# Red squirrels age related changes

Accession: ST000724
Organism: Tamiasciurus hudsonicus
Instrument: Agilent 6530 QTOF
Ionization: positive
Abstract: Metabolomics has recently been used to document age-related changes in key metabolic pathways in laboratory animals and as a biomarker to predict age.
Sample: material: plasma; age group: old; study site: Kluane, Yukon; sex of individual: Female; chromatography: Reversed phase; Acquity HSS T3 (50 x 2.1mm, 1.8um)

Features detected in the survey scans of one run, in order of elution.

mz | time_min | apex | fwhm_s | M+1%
369.132 | 6.75 | 7.6e3 | 5 | 18
329.140 | 6.75 | 5.7e3 | 5 | 28
364.176 | 6.75 | 5.0e3 | 5 | 24
83.050 | 6.79 | 2.8e3 | 4 | -
139.112 | 6.80 | 1.2e4 | 5 | 14
142.966 | 6.89 | 3.4e3 | 98 | -
183.063 | 6.91 | 1.1e4 | 5 | 10
143.070 | 6.91 | 3.8e3 | 6 | -
274.181 | 6.92 | 4.8e3 | 7 | -
255.128 | 6.98 | 6.4e3 | 6 | 26
196.095 | 6.98 | 9.7e3 | 6 | -
453.246 | 6.98 | 3.5e3 | 4 | 45
174.113 | 6.99 | 8.6e3 | 4 | 10
128.107 | 6.99 | 5.4e3 | 5 | 12
156.103 | 6.99 | 3.3e3 | 5 | -
216.064 | 7.03 | 3.3e3 | 4 | -
215.134 | 7.13 | 3.9e3 | 6 | -
260.186 | 7.16 | 5.9e3 | 5 | -
327.202 | 7.16 | 3.9e3 | 4 | 21
344.230 | 7.16 | 3.6e3 | 3 | -
349.184 | 7.17 | 1.2e4 | 4 | -
297.139 | 7.18 | 9.0e3 | 4 | 20
246.170 | 7.33 | 5.1e3 | 5 | 20
128.107 | 7.34 | 1.8e4 | 5 | 10
156.102 | 7.34 | 1.4e4 | 5 | 13
132.102 | 7.34 | 1.1e4 | 5 | -
216.160 | 7.34 | 8.2e3 | 5 | 15
86.097 | 7.34 | 5.7e3 | 5 | -
127.047 | 7.35 | 4.1e3 | 4 | -
215.126 | 7.43 | 5.4e3 | 5 | -
128.070 | 7.47 | 2.8e3 | 5 | -
329.140 | 7.56 | 1.1e4 | 5 | 22
311.130 | 7.56 | 6.0e3 | 5 | 24
182.566 | 7.56 | 3.2e3 | 5 | -
283.134 | 7.57 | 1.6e4 | 5 | 20
228.064 | 7.57 | 3.0e3 | 5 | -
206.082 | 7.58 | 5.2e3 | 5 | -
167.014 | 7.58 | 3.5e3 | 125 | -
149.037 | 7.66 | 3.5e3 | 6 | -
241.106 | 7.68 | 4.2e3 | 5 | -
183.101 | 7.68 | 2.9e3 | 6 | -
116.030 | 7.73 | 3.1e3 | 191 | -
180.102 | 7.74 | 3.9e3 | 9 | -
377.148 | 7.76 | 4.6e3 | 5 | 28
146.061 | 7.81 | 4.1e3 | 5 | -
166.087 | 7.88 | 4.1e3 | 6 | -
210.110 | 7.88 | 4.0e3 | 4 | -
208.097 | 7.88 | 1.9e4 | 5 | 16
230.080 | 7.88 | 1.5e4 | 5 | 17
162.092 | 7.88 | 3.5e3 | 6 | -
190.088 | 7.88 | 3.0e3 | 4 | -
239.090 | 7.89 | 4.5e3 | 6 | -
170.118 | 7.89 | 3.9e3 | 4 | -
174.113 | 7.90 | 8.8e3 | 5 | 14
187.097 | 7.91 | 1.9e4 | 5 | -
205.108 | 7.91 | 4.4e3 | 4 | -
76.040 | 7.91 | 4.0e3 | 5 | -
196.094 | 7.92 | 6.1e3 | 5 | -
169.085 | 7.93 | 4.7e3 | 11 | -
126.978 | 7.94 | 4.2e3 | 97 | -
500.271 | 7.98 | 2.9e3 | 5 | 33
137.059 | 8.00 | 5.6e3 | 11 | -
319.078 | 8.01 | 9.9e3 | 5 | 17
241.104 | 8.02 | 1.8e4 | 11 | 12
314.123 | 8.03 | 3.1e3 | 5 | 28
126.976 | 8.06 | 4.6e3 | 13 | -
371.226 | 8.06 | 3.3e3 | 4 | 19
393.210 | 8.07 | 1.0e4 | 4 | 22
388.254 | 8.07 | 3.9e3 | 3 | -
274.176 | 8.09 | 8.3e3 | 6 | -
128.106 | 8.09 | 3.7e3 | 9 | -
269.090 | 8.11 | 1.0e4 | 5 | 17
195.113 | 8.16 | 3.6e3 | 5 | -
126.978 | 8.27 | 4.2e3 | 29 | -
273.085 | 8.31 | 1.2e4 | 5 | 20
149.003 | 8.33 | 3.0e3 | 32 | -
266.139 | 8.36 | 7.8e3 | 5 | 20
344.207 | 8.38 | 3.3e3 | 5 | 24
204.124 | 8.41 | 4.4e3 | 5 | 17
226.106 | 8.41 | 3.3e3 | 8 | 24
197.079 | 8.46 | 1.5e4 | 5 | -
157.086 | 8.47 | 7.1e3 | 5 | -
126.977 | 8.47 | 4.1e3 | 9 | -
610.800 | 8.56 | 9.4e3 | 4 | 62
176.072 | 8.59 | 5.4e3 | 5 | -
541.203 | 8.62 | 4.6e3 | 4 | -
195.067 | 8.62 | 4.3e3 | 4 | -
234.079 | 8.63 | 9.9e3 | 9 | -
182.565 | 8.64 | 1.8e4 | 9 | 28
412.211 | 8.64 | 7.2e3 | 7 | 23
434.193 | 8.64 | 4.4e3 | 4 | -
387.138 | 8.65 | 4.3e3 | 7 | 34
237.128 | 8.66 | 5.4e3 | 4 | 22
221.133 | 8.66 | 4.9e3 | 5 | -
747.211 | 8.66 | 4.7e3 | 6 | 57
720.252 | 8.66 | 2.9e3 | 5 | 78
299.165 | 8.67 | 1.2e4 | 5 | 23
297.148 | 8.67 | 8.3e3 | 5 | 24
301.145 | 8.67 | 8.0e3 | 5 | -
385.107 | 8.67 | 7.5e3 | 5 | 31
